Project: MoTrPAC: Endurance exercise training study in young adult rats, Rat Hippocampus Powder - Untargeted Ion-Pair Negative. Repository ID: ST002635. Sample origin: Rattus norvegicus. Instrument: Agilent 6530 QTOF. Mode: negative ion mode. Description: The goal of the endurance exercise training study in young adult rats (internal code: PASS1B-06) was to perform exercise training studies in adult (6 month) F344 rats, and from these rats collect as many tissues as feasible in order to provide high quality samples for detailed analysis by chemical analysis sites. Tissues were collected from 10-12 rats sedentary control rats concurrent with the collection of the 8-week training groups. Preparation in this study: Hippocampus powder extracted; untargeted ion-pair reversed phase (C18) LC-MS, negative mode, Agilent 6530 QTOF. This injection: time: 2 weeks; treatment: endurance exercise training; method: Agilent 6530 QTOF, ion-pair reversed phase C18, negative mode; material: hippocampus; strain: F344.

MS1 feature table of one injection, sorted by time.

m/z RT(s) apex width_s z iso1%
980.174 554 1.2e3 5 - -
236.024 555 2.2e3 6 - -
557.093 555 1.6e3 6 - -
654.083 555 1.5e3 5 - -
888.124 555 1.3e3 7 - -
415.113 555 9.3e2 8 - -
824.178 556 4.4e3 6 1 33
1079.176 556 2.7e3 5 - -
1035.214 556 2.1e3 4 - -
1101.157 556 1.5e3 4 - -
868.138 557 3.6e3 4 1 31
720.102 557 2.9e3 4 - -
717.125 557 2.1e3 5 - -
960.202 557 1.7e3 6 - -
931.136 557 1.5e3 4 1 47
953.120 557 1.5e3 4 - -
805.076 557 1.0e3 4 - -
404.150 557 1.0e3 7 - -
711.030 558 3.8e3 5 - -
859.069 558 3.1e3 4 - -
322.045 558 2.0e3 5 - -
783.094 558 1.6e3 5 - -
982.187 558 1.0e3 4 - -
672.006 559 4.1e3 5 - -
669.034 559 2.3e3 5 - -
820.048 559 2.0e3 4 - -
951.131 559 1.4e3 4 1 53
1197.048 560 2.1e3 8 1 44
650.028 560 1.6e3 4 - -
1191.034 560 1.2e3 5 - -
133.015 561 1.8e3 4 - -
1054.017 561 1.3e3 5 - -
912.112 561 1.2e3 12 1 74
1169.054 561 1.1e3 6 - -
1177.198 562 1.9e3 8 1 49
1003.071 562 1.4e3 10 - -
839.090 562 9.9e2 11 1 47
664.974 563 1.6e3 8 - -
823.082 563 1.4e3 8 - -
982.090 563 1.4e3 9 - -
975.114 563 1.2e3 23 - -
1010.077 563 9.4e2 4 1 62
934.089 563 9.2e2 12 - -
1142.115 564 1.3e3 8 1 40
800.030 564 9.9e2 7 - -
643.117 565 2.9e3 8 - -
778.046 565 2.3e3 7 1 30
994.115 565 1.9e3 8 1 57
841.055 565 1.3e3 14 - -
535.037 566 4.4e3 7 1 22
346.056 566 3.4e3 14 - -
819.074 566 3.0e3 10 - -
1016.096 566 2.0e3 10 1 36
325.071 566 1.6e3 4 - -
614.131 566 1.5e3 6 - -
953.135 567 1.9e3 12 1 80
284.089 567 1.6e3 5 - -
764.088 567 1.6e3 7 - -
755.108 567 1.2e3 7 - -
1036.321 567 9.3e2 7 1 60
302.100 568 3.7e3 8 1 20
931.161 568 2.9e3 4 1 34
1023.116 568 2.4e3 6 - -
732.066 568 1.9e3 7 - -
742.115 568 1.7e3 9 - -
890.134 568 1.4e3 5 1 67
1038.082 568 1.3e3 12 1 58
847.068 568 1.2e3 10 - -
521.106 569 3.2e3 12 - -
499.130 569 2.2e3 7 1 23
580.057 569 2.2e3 10 - -
976.115 569 1.4e3 14 - -
1195.147 570 1.4e3 6 - -
477.146 570 1.3e3 5 - -
505.061 570 1.1e3 8 - -
998.100 571 1.5e3 8 - -
718.140 571 1.2e3 7 - -
1028.107 572 4.2e3 6 1 31
1004.116 572 4.2e3 6 1 37
1000.108 572 3.1e3 7 1 67
563.088 572 2.2e3 11 - -
708.104 572 1.7e3 6 1 30
907.073 572 1.5e3 4 - -
1044.093 572 1.4e3 10 1 63
905.128 572 1.2e3 12 - -
710.038 572 1.1e3 10 - -
491.029 572 9.9e2 6 - -
602.040 572 9.7e2 7 - -
387.043 573 2.0e3 12 - -
759.112 573 1.9e3 9 1 26
1026.100 573 1.7e3 6 1 69
1177.153 573 1.4e3 5 1 56
1040.059 573 1.2e3 10 - -
823.075 573 1.1e3 7 - -
544.086 573 1.1e3 14 - -
409.021 573 1.0e3 6 - -
415.035 574 3.5e3 7 - -
740.117 574 1.7e3 10 1 49
543.086 574 1.6e3 15 - -
610.057 574 1.3e3 6 - -
273.966 574 1.3e3 6 - -
688.060 574 1.3e3 6 - -
435.120 574 1.2e3 9 - -
929.053 574 1.0e3 4 - -
653.079 575 2.1e3 5 - -
612.062 575 2.0e3 8 - -
130.052 575 1.8e3 10 - -
478.031 575 1.3e3 6 - -
450.031 575 1.3e3 7 - -
599.041 575 1.2e3 6 - -
966.000 575 1.1e3 15 - -
673.051 575 9.4e2 5 - -
456.048 576 3.2e3 7 1 23
1051.947 576 2.8e3 5 1 37
974.107 576 2.4e3 5 - -
675.061 576 2.2e3 4 - -
996.086 576 1.8e3 5 - -
1062.019 576 1.7e3 6 - -
415.097 576 1.3e3 7 - -
1193.118 576 1.1e3 4 - -
1147.142 577 3.0e3 4 1 23
1169.126 577 1.9e3 5 - -
1191.113 577 1.3e3 5 - -
799.064 577 1.3e3 10 - -
862.052 577 1.2e3 5 - -
1183.077 578 2.1e3 6 - -
392.113 578 2.0e3 7 - -
1155.084 578 1.5e3 5 - -
659.114 578 1.5e3 6 1 50
497.103 578 1.3e3 7 - -
1177.071 578 1.2e3 6 - -
884.140 578 1.0e3 7 - -
1128.052 578 9.6e2 7 - -
928.108 578 9.3e2 8 - -
788.068 579 3.9e3 5 1 44
382.101 579 3.5e3 7 - -
834.087 579 2.9e3 5 1 31
856.070 579 2.7e3 6 1 40
810.052 579 2.7e3 5 1 39
1106.073 579 2.1e3 5 1 41
1084.089 579 1.8e3 5 1 47
146.966 579 1.6e3 9 - -
878.050 579 1.5e3 5 - -
662.048 579 1.4e3 6 - -
906.126 579 1.1e3 8 - -
547.000 579 1.0e3 6 - -
590.090 580 3.6e3 8 - -
207.015 580 3.0e3 7 - -
1067.034 580 2.4e3 5 - -
682.128 580 2.2e3 16 - -
1152.052 580 1.6e3 7 - -
709.032 580 1.2e3 7 - -
845.034 580 1.2e3 8 - -
138.971 580 1.1e3 7 - -
1108.093 581 3.6e3 6 1 23
718.042 581 3.3e3 7 - -
135.030 581 2.4e3 6 - -
1130.074 581 2.2e3 7 - -
526.998 581 1.9e3 6 - -
672.021 581 1.7e3 6 - -
740.025 581 1.6e3 5 - -
325.070 581 1.5e3 6 - -
639.046 581 1.2e3 7 - -
661.026 581 1.1e3 7 - -
694.008 581 1.1e3 8 - -
823.060 581 9.8e2 9 - -
762.005 581 9.8e2 6 - -
962.070 582 2.7e3 6 1 43
801.077 582 1.5e3 8 - -
790.077 582 1.5e3 7 - -
990.027 582 1.5e3 5 - -
548.977 582 1.2e3 7 - -
275.017 582 1.1e3 6 - -
929.007 583 4.1e3 5 1 30
504.078 583 3.8e3 6 1 16
868.002 583 3.5e3 6 - -
678.096 583 3.1e3 6 1 31
464.000 583 2.3e3 7 - -
889.983 583 1.9e3 6 - -
1006.030 583 1.3e3 7 - -
424.977 583 1.1e3 4 - -
807.000 583 1.0e3 5 - -
694.129 584 1.3e3 13 - -
950.988 584 1.2e3 5 - -
628.013 584 1.1e3 4 - -
137.039 585 1.6e3 5 - -
588.990 585 1.1e3 4 - -
191.020 585 9.8e2 7 - -
984.381 585 9.3e2 8 - -
61.990 586 3.8e3 7 - -
119.037 586 1.6e3 5 - -
282.953 586 1.3e3 8 - -
1168.052 586 1.3e3 6 - -
827.047 587 2.3e3 7 1 42
306.077 587 2.1e3 5 - -
539.986 587 1.6e3 6 1 33
928.060 587 1.2e3 5 - -
764.052 588 4.4e3 9 - -
507.141 588 4.2e3 6 1 27
959.986 588 3.2e3 4 - -
605.109 588 2.9e3 5 - -
938.005 588 2.5e3 4 - -
884.001 588 2.4e3 4 - -
59.015 588 1.4e3 10 - -
708.144 588 1.1e3 5 - -
904.017 589 2.5e3 4 - -
369.277 589 1.2e3 8 - -
1130.125 589 9.9e2 4 - -
1107.139 590 4.2e3 5 1 48
194.928 590 4.2e3 8 - -
96.961 590 4.1e3 8 - -
806.049 590 3.3e3 4 - -
696.145 590 3.0e3 9 1 32
1068.121 590 1.5e3 5 - -
1180.028 590 1.5e3 6 1 35
771.078 590 1.4e3 4 - -
1104.047 591 3.7e3 5 1 47
641.204 591 1.7e3 8 - -
1147.046 591 1.5e3 9 1 52
847.136 591 1.0e3 4 - -
782.016 592 3.2e3 9 1 19
798.933 592 3.1e3 6 - -
1169.095 592 2.9e3 7 1 25
820.915 592 2.0e3 6 - -
1042.059 592 1.6e3 4 - -
1084.928 592 1.4e3 6 - -
1135.105 592 1.4e3 12 - -
742.992 592 1.3e3 8 - -
1010.136 592 1.2e3 4 - -
1064.041 592 9.3e2 4 - -
523.989 593 3.7e3 7 - -
722.949 593 3.1e3 8 - -
885.968 593 2.3e3 6 - -
436.958 593 1.9e3 6 - -
863.984 593 1.3e3 6 - -
716.937 593 1.2e3 9 - -
973.000 593 9.4e2 6 - -
720.011 594 2.8e3 7 - -
685.005 594 2.8e3 6 - -
345.008 594 1.9e3 8 - -
807.044 594 1.9e3 8 - -
1046.979 594 1.8e3 6 - -
912.074 594 1.6e3 9 1 53
1056.931 594 1.4e3 7 - -
542.069 594 1.3e3 8 - -
907.953 594 1.0e3 9 1 69
999.108 595 2.6e3 9 1 38
1134.015 595 1.8e3 7 - -
905.961 595 1.6e3 7 - -
441.040 595 1.6e3 9 - -
686.050 595 1.5e3 9 - -
1112.035 595 1.4e3 5 - -
739.004 595 1.3e3 6 - -
781.035 596 3.5e3 8 - -
1136.025 596 2.2e3 5 - -
681.071 596 2.1e3 9 - -
1171.961 596 1.7e3 10 - -
803.971 596 1.6e3 9 - -
1161.926 596 1.2e3 8 - -
826.038 596 1.2e3 6 - -
1070.974 597 2.5e3 5 1 22
368.999 597 2.3e3 7 - -
730.978 597 2.2e3 5 - -
869.049 597 2.2e3 12 1 33
868.069 597 2.0e3 8 - -
999.230 597 1.3e3 7 - -
1054.979 597 1.2e3 7 - -
1000.973 597 1.1e3 6 - -
1021.081 597 9.4e2 8 - -
1109.984 598 3.9e3 6 - -
1120.027 598 2.7e3 6 1 41
818.009 598 2.7e3 7 - -
1158.005 598 2.5e3 7 1 53
1022.953 598 2.4e3 6 - -
682.956 598 1.7e3 6 - -
714.983 598 1.6e3 4 - -
893.897 598 1.4e3 6 - -
697.180 598 1.3e3 5 - -
1179.988 598 1.2e3 7 - -
891.897 598 1.1e3 5 - -
773.078 598 1.0e3 12 - -
980.929 598 1.0e3 7 - -
809.981 599 4.4e3 12 1 23
1175.036 599 3.5e3 6 - -
1197.018 599 3.0e3 6 1 49
1142.013 599 2.5e3 7 1 42
1111.008 599 2.0e3 9 1 57
530.007 599 1.8e3 17 - -
1131.967 599 1.6e3 6 - -
831.963 599 1.5e3 9 - -
670.962 599 1.3e3 10 - -
773.087 599 1.2e3 10 - -
690.985 599 1.0e3 5 - -
1102.014 599 1.0e3 6 - -
1163.998 599 9.6e2 5 - -
769.989 600 3.6e3 7 1 26
802.016 600 2.1e3 7 1 39
552.996 600 1.3e3 6 - -
674.988 600 1.1e3 4 - -
642.965 600 1.1e3 4 - -
1002.004 600 1.1e3 4 - -
683.993 601 1.3e3 7 - -
512.001 601 1.3e3 10 - -
662.011 602 3.5e3 8 - -
405.029 602 1.9e3 7 1 24
518.084 602 1.3e3 8 - -
891.013 602 1.3e3 14 - -
791.972 602 1.2e3 7 - -
485.102 603 1.9e3 8 - -
674.083 603 1.5e3 10 1 42
918.996 603 1.4e3 12 - -
594.004 603 9.9e2 4 - -
604.104 604 1.7e3 7 - -
662.155 604 1.7e3 7 1 29
59.015 604 1.4e3 9 - -
720.143 604 9.9e2 11 - -
611.145 605 2.5e3 31 - -
532.982 606 1.3e3 20 - -
916.213 606 1.3e3 7 - -
338.989 611 2.0e3 8 - -
889.947 611 9.9e2 9 - -
686.055 611 9.8e2 8 - -
1062.943 612 1.9e3 6 1 25
1084.925 612 1.5e3 6 - -
744.128 612 1.4e3 7 - -
1127.992 612 1.3e3 6 1 38
867.967 612 1.3e3 8 - -
1018.982 612 1.2e3 6 1 55
845.983 612 1.2e3 7 - -
689.023 612 1.1e3 5 - -
455.098 612 1.1e3 8 - -
1106.907 612 9.8e2 4 - -
1149.974 612 9.6e2 5 - -
722.949 613 2.6e3 7 1 31
1040.963 613 2.0e3 7 - -
744.930 613 1.5e3 7 - -
766.106 613 1.4e3 7 1 39
912.197 613 9.8e2 5 - -
404.131 614 1.9e3 9 - -
762.170 615 1.3e3 8 1 55
726.173 616 1.7e3 6 - -
302.043 616 1.3e3 6 - -
784.149 616 1.1e3 6 - -
633.127 616 9.3e2 19 - -
217.066 617 1.8e3 5 - -
762.083 617 1.4e3 5 - -
784.068 617 1.1e3 5 - -
617.958 617 9.9e2 7 - -
444.070 618 1.7e3 5 - -
871.097 618 9.7e2 7 - -
909.379 619 2.5e3 6 1 57
61.989 620 3.8e3 22 - -
872.129 620 1.0e3 4 - -
495.019 621 1.7e3 6 - -
752.094 622 4.2e3 8 - -
717.085 622 2.2e3 7 - -
683.166 622 2.1e3 8 1 43
572.219 622 1.7e3 6 - -
1065.140 622 1.3e3 6 - -
748.158 622 1.2e3 8 - -
802.061 622 1.2e3 4 - -
796.055 622 9.9e2 6 - -
410.043 623 2.6e3 7 - -
1043.157 623 2.6e3 5 - -
665.065 623 2.5e3 8 - -
637.122 623 2.1e3 6 - -
689.090 623 1.9e3 5 - -
1037.151 623 1.5e3 6 - -
774.075 623 1.5e3 6 - -
870.036 623 1.4e3 6 - -
1196.109 623 1.4e3 8 - -
1013.119 623 1.2e3 7 - -
862.370 623 1.0e3 7 - -
672.129 623 1.0e3 7 - -
593.159 624 4.0e3 5 1 31
347.048 624 4.0e3 7 - -
848.056 624 3.8e3 6 1 30
832.062 624 3.4e3 7 1 49
730.112 624 3.3e3 7 - -
941.213 624 3.0e3 6 1 69
1158.134 624 3.0e3 5 - -
1015.164 624 2.8e3 6 1 49
991.134 624 2.8e3 7 1 48
1056.185 624 2.6e3 7 1 61
727.132 624 2.5e3 6 1 31
963.196 624 2.3e3 6 1 45
643.080 624 2.1e3 7 - -
1180.113 624 1.9e3 6 1 47
1100.151 624 1.8e3 6 - -
711.109 624 1.7e3 6 1 33
1097.167 624 1.6e3 6 1 54
407.069 624 1.6e3 5 - -
1188.442 624 1.6e3 6 1 81
401.058 624 1.4e3 6 - -
69.910 624 1.3e3 8 - -
771.094 624 1.2e3 5 - -
97.353 624 1.2e3 7 - -
998.202 624 1.2e3 6 - -
1072.179 624 1.1e3 6 1 52
663.096 624 9.4e2 5 - -
